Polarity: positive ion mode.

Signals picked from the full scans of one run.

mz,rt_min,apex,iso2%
607.595,16.47,6.6e1,-
146.981,16.47,5.5e1,-
577.547,16.47,4.5e1,-
547.503,16.47,3.6e1,-
686.647,16.47,3.2e1,-
141.963,16.47,3.1e1,-
399.303,16.47,3.0e1,-
634.866,16.47,2.4e1,-
341.263,16.47,1.9e1,-
301.144,16.47,1.5e1,-
597.456,16.47,1.5e1,-
750.555,16.47,1.4e1,-
742.709,16.47,1.4e1,-
102.130,16.47,1.3e1,-
646.631,16.48,7.0e1,-
524.506,16.48,6.5e1,-
749.527,16.48,4.3e1,-
661.647,16.48,3.1e1,-
601.550,16.48,3.1e1,-
454.434,16.48,1.3e1,-
406.327,16.49,6.7e1,-
531.419,16.49,2.7e1,-
640.677,16.49,2.6e1,-
398.332,16.49,2.3e1,-
697.654,16.49,2.0e1,-
111.523,16.49,1.5e1,-
147.940,16.49,1.5e1,-
593.589,16.50,5.7e1,-
553.554,16.50,4.5e1,-
115.088,16.50,3.4e1,-
756.733,16.50,1.6e1,-
678.688,16.51,5.2e1,-
561.500,16.51,3.9e1,-
540.541,16.51,6.5e1,-
549.512,16.51,3.9e1,-
705.512,16.51,3.7e1,-
498.901,16.51,3.2e1,-
566.893,16.51,2.9e1,-
732.728,16.51,2.3e1,-
728.717,16.51,1.9e1,-
648.641,16.52,7.3e1,-
265.962,16.52,7.2e1,-
660.647,16.52,6.8e1,-
324.323,16.52,3.4e1,-
575.525,16.52,3.3e1,-
523.491,16.52,2.9e1,-
584.606,16.52,2.8e1,-
139.990,16.52,2.5e1,-
626.206,16.52,2.2e1,-
136.022,16.52,2.1e1,-
421.328,16.52,2.0e1,-
401.281,16.52,1.9e1,-
754.724,16.52,1.4e1,-
633.621,16.53,4.6e1,-
686.655,16.53,3.5e1,-
401.937,16.53,3.3e1,-
698.639,16.53,2.3e1,-
675.649,16.53,2.3e1,-
450.393,16.53,1.4e1,-
512.505,16.54,5.4e1,-
526.518,16.54,5.3e1,-
680.707,16.54,2.6e1,-
530.836,16.54,2.3e1,-
605.579,16.55,6.3e1,-
595.590,16.55,6.1e1,-
611.180,16.55,5.6e1,-
546.498,16.55,4.3e1,-
642.593,16.55,4.2e1,-
617.589,16.55,3.4e1,-
603.551,16.55,3.4e1,-
533.481,16.55,3.2e1,-
102.088,16.55,2.1e1,-
406.333,16.56,6.3e1,-
362.931,16.56,4.5e1,-
115.089,16.56,4.3e1,-
537.514,16.56,3.9e1,-
555.550,16.56,3.3e1,-
469.926,16.56,3.1e1,-
457.341,16.56,1.4e1,-
650.648,16.57,7.1e1,-
674.656,16.57,5.3e1,-
569.570,16.57,4.0e1,-
657.594,16.57,3.5e1,-
714.685,16.57,2.3e1,-
481.440,16.57,1.3e1,-
526.531,16.57,5.5e1,-
614.556,16.57,5.3e1,-
498.494,16.57,3.8e1,-
629.565,16.57,2.7e1,-
385.287,16.57,2.3e1,-
625.198,16.57,2.0e1,-
170.098,16.57,2.0e1,-
770.863,16.57,1.8e1,-
742.721,16.57,1.7e1,-
553.551,16.58,4.7e1,-
623.629,16.58,4.7e1,-
549.520,16.58,4.4e1,-
572.522,16.58,3.7e1,-
530.452,16.58,2.4e1,-
486.491,16.58,1.7e1,-
671.640,16.58,1.6e1,-
605.907,16.58,1.6e1,-
619.605,16.59,4.0e1,-
487.359,16.59,3.4e1,-
509.482,16.59,2.9e1,-
601.544,16.59,2.8e1,-
452.409,16.59,1.4e1,-
588.545,16.60,5.7e1,-
532.468,16.60,4.7e1,-
692.706,16.60,4.1e1,-
651.656,16.60,3.7e1,-
656.602,16.60,3.5e1,-
143.962,16.60,2.1e1,-
574.525,16.61,5.9e1,-
573.432,16.61,3.5e1,-
679.683,16.61,3.3e1,-
677.669,16.61,2.8e1,-
170.095,16.61,2.2e1,-
495.461,16.61,1.6e1,-
543.580,16.61,1.6e1,-
579.553,16.62,4.6e1,-
498.895,16.62,3.7e1,-
497.473,16.62,2.0e1,-
683.617,16.62,1.9e1,-
609.480,16.62,1.3e1,-
529.411,16.62,5.6e1,-
652.660,16.62,5.3e1,-
115.085,16.62,4.7e1,-
551.531,16.62,4.3e1,-
326.877,16.62,3.1e1,-
704.703,16.62,3.0e1,-
480.453,16.62,2.7e1,-
341.267,16.62,2.6e1,-
691.685,16.62,2.5e1,-
313.232,16.62,2.2e1,-
421.341,16.62,2.1e1,-
581.572,16.63,5.1e1,-
496.489,16.63,3.7e1,-
494.463,16.63,3.4e1,-
492.452,16.63,3.1e1,-
634.871,16.63,2.7e1,-
521.477,16.63,2.4e1,-
531.377,16.63,2.4e1,-
400.308,16.63,1.5e1,-
646.620,16.64,7.2e1,-
716.702,16.64,3.0e1,-
698.664,16.64,2.7e1,-
184.986,16.64,2.6e1,-
655.603,16.64,2.4e1,-
540.548,16.65,6.3e1,-
496.483,16.66,5.0e1,-
649.653,16.66,3.7e1,-
401.934,16.66,2.3e1,-
802.786,16.66,2.0e1,-
498.901,16.67,4.4e1,-
633.603,16.67,4.1e1,-
680.705,16.67,3.7e1,-
663.640,16.67,3.2e1,-
589.553,16.67,3.1e1,-
149.931,16.67,2.1e1,-
719.735,16.67,1.5e1,-
676.670,16.68,5.6e1,-
664.666,16.68,5.5e1,-
567.565,16.68,5.4e1,-
700.664,16.68,3.9e1,-
617.584,16.68,3.2e1,-
705.676,16.68,1.4e1,-
602.564,16.68,7.1e1,-
783.571,16.68,6.0e1,-
607.586,16.68,5.0e1,-
429.237,16.68,4.9e1,-
631.596,16.68,4.2e1,-
637.646,16.68,3.8e1,-
261.143,16.68,1.7e1,-
561.509,16.69,4.5e1,-
690.679,16.69,4.1e1,-
484.487,16.69,2.8e1,-
541.546,16.69,2.6e1,-
653.664,16.69,2.4e1,-
545.475,16.69,2.3e1,-
599.495,16.69,2.2e1,-
136.022,16.69,1.9e1,-
672.642,16.70,5.5e1,-
640.621,16.70,4.9e1,-
546.503,16.70,4.4e1,-
506.469,16.70,4.0e1,-
694.701,16.70,2.9e1,-
513.530,16.70,2.0e1,-
149.935,16.70,1.3e1,-
623.622,16.71,6.1e1,-
601.536,16.71,2.8e1,-
519.458,16.71,1.9e1,-
726.664,16.71,1.8e1,-
357.271,16.71,1.3e1,-
494.463,16.72,3.6e1,-
612.553,16.72,3.0e1,-
572.511,16.73,4.5e1,-
523.492,16.73,3.5e1,-
626.640,16.73,2.8e1,-
493.440,16.73,2.5e1,-
492.441,16.73,2.4e1,-
540.549,16.73,6.8e1,-
534.493,16.73,4.8e1,-
603.561,16.73,4.0e1,-
525.518,16.73,3.8e1,-
464.426,16.73,1.9e1,-
674.649,16.74,5.2e1,-
611.614,16.74,2.8e1,-
535.487,16.74,2.7e1,-
642.602,16.75,6.1e1,-
508.486,16.75,5.7e1,-
633.612,16.75,4.7e1,-
589.553,16.75,3.4e1,-
626.554,16.75,2.7e1,-
421.318,16.75,1.9e1,-
605.887,16.75,1.9e1,-
593.582,16.76,5.5e1,-
570.583,16.76,4.2e1,-
484.478,16.76,3.2e1,-
714.688,16.76,2.9e1,-
571.494,16.76,2.5e1,-
687.665,16.76,1.7e1,-
650.653,16.77,7.2e1,-
362.920,16.77,5.7e1,-
579.558,16.77,5.0e1,-
443.331,16.77,3.9e1,-
511.488,16.77,3.7e1,-
355.290,16.77,2.7e1,-
602.556,16.78,6.4e1,-
522.500,16.78,6.2e1,-
575.533,16.78,3.9e1,-
498.502,16.78,3.5e1,-
685.446,16.78,3.0e1,-
587.532,16.78,2.7e1,-
677.648,16.78,2.4e1,-
707.713,16.78,1.4e1,-
406.325,16.79,6.0e1,-
525.510,16.79,4.3e1,-
443.335,16.79,4.1e1,-
521.493,16.79,3.4e1,-
727.669,16.79,1.3e1,-
265.963,16.79,6.9e1,-
583.597,16.79,4.6e1,-
724.656,16.79,1.9e1,-
741.860,16.79,1.8e1,-
462.403,16.79,1.4e1,-
524.509,16.80,7.0e1,-
561.498,16.80,4.2e1,-
496.479,16.80,4.1e1,-
665.668,16.80,3.0e1,-
724.687,16.80,2.5e1,-
655.599,16.80,2.2e1,-
186.146,16.80,1.9e1,-
136.020,16.80,1.8e1,-
147.932,16.80,1.8e1,-
607.597,16.81,5.7e1,-
621.605,16.81,5.5e1,-
600.544,16.81,5.2e1,-
603.555,16.81,4.5e1,-
146.979,16.81,3.9e1,-
689.670,16.81,3.4e1,-
492.454,16.81,3.2e1,-
639.662,16.81,3.0e1,-
490.445,16.81,1.7e1,-
663.450,16.81,1.7e1,-
660.631,16.82,5.9e1,-
569.579,16.82,4.7e1,-
546.500,16.82,4.7e1,-
551.527,16.82,4.4e1,-
506.468,16.82,3.1e1,-
567.569,16.83,4.9e1,-
498.487,16.83,3.3e1,-
730.721,16.83,2.5e1,-
736.784,16.83,1.8e1,-
597.617,16.84,4.6e1,-
547.491,16.84,3.8e1,-
544.476,16.84,3.3e1,-
728.742,16.84,2.4e1,-
550.178,16.84,7.0e1,-
623.616,16.84,5.5e1,-
676.661,16.84,5.5e1,-
560.516,16.84,5.2e1,-
565.543,16.84,5.0e1,-
551.181,16.84,4.5e1,-
700.661,16.84,4.3e1,-
553.541,16.84,4.0e1,-
631.601,16.84,3.7e1,-
571.600,16.84,2.4e1,-
667.683,16.84,2.4e1,-
740.706,16.84,1.8e1,-
564.205,16.84,1.3e1,-
540.542,16.85,6.7e1,-
579.552,16.85,5.4e1,-
532.474,16.85,4.9e1,-
563.541,16.85,4.3e1,-
663.651,16.85,3.5e1,-
552.182,16.85,3.3e1,-
717.710,16.85,1.7e1,-
729.725,16.85,1.4e1,-
650.644,16.86,7.1e1,-
609.606,16.86,5.9e1,-
591.557,16.86,4.9e1,-
706.714,16.86,3.7e1,-
494.467,16.86,3.2e1,-
527.528,16.86,2.8e1,-
559.482,16.86,2.7e1,-
537.904,16.86,2.6e1,-
697.611,16.86,1.7e1,-
722.745,16.86,1.3e1,-
392.289,16.86,1.3e1,-
644.604,16.87,6.8e1,-
522.494,16.87,6.2e1,-
652.654,16.87,5.9e1,-
362.925,16.87,5.7e1,-
577.539,16.87,4.6e1,-
673.637,16.87,3.5e1,-
498.497,16.87,3.3e1,-
703.678,16.87,2.5e1,-
613.544,16.87,2.0e1,-
197.972,16.87,1.4e1,-
688.674,16.88,5.6e1,-
619.601,16.88,4.9e1,-
597.603,16.88,4.2e1,-
535.491,16.88,3.7e1,-
659.619,16.88,3.3e1,-
671.617,16.88,3.0e1,-
643.579,16.88,2.5e1,-
326.874,16.88,2.4e1,-
598.519,16.88,2.2e1,-
647.617,16.89,5.0e1,-
661.628,16.89,4.0e1,-
487.355,16.89,3.4e1,-
103.958,16.89,3.0e1,-
663.465,16.89,2.6e1,-
686.442,16.89,1.4e1,-
526.530,16.90,6.0e1,-
637.647,16.90,4.1e1,-
480.449,16.90,2.5e1,-
707.489,16.90,1.5e1,-
149.024,16.90,1.5e1,-
549.506,16.90,4.2e1,-
129.988,16.90,4.1e1,-
513.518,16.90,2.9e1,-
730.689,16.90,2.5e1,-
542.456,16.90,1.5e1,-
593.572,16.91,6.1e1,-
581.579,16.91,5.8e1,-
635.619,16.91,4.6e1,-
531.393,16.91,3.7e1,-
657.603,16.91,3.0e1,-
497.478,16.91,2.4e1,-
500.526,16.91,2.0e1,-
543.448,16.91,1.6e1,-
526.521,16.92,6.2e1,-
651.651,16.92,3.7e1,-
470.465,16.92,2.1e1,-
731.724,16.92,1.9e1,-
465.426,16.92,1.4e1,-
572.509,16.93,4.0e1,-
702.692,16.93,3.9e1,-
506.462,16.93,3.8e1,-
415.277,16.93,1.8e1,-
630.597,16.94,6.6e1,-
482.468,16.94,3.8e1,-
492.451,16.94,2.8e1,-
527.541,16.94,2.6e1,-
485.363,16.94,1.9e1,-
144.981,16.95,7.1e1,-
510.493,16.95,4.8e1,-
584.607,16.95,4.6e1,-
597.619,16.95,4.0e1,-
663.667,16.95,3.5e1,-
617.581,16.95,3.4e1,-
629.568,16.95,3.1e1,-
521.475,16.95,2.7e1,-
537.919,16.95,2.6e1,-
511.504,16.95,2.4e1,-
385.297,16.95,2.1e1,-
623.628,16.95,5.1e1,-
525.521,16.95,3.4e1,-
186.149,16.95,1.8e1,-
579.562,16.96,5.8e1,-
567.561,16.96,5.3e1,-
628.573,16.96,5.1e1,-
487.361,16.96,4.8e1,-
631.583,16.96,3.4e1,-
469.920,16.96,3.3e1,-
528.534,16.96,3.0e1,-
507.452,16.96,2.8e1,-
484.479,16.96,2.7e1,-
717.695,16.96,1.6e1,-
674.658,16.97,5.3e1,-
597.506,16.97,2.4e1,-
530.852,16.97,2.0e1,-
505.446,16.97,1.8e1,-
724.673,16.97,1.4e1,-
518.466,16.98,3.1e1,-
679.677,16.98,3.1e1,-
695.729,16.98,1.8e1,-
643.593,16.99,3.3e1,-
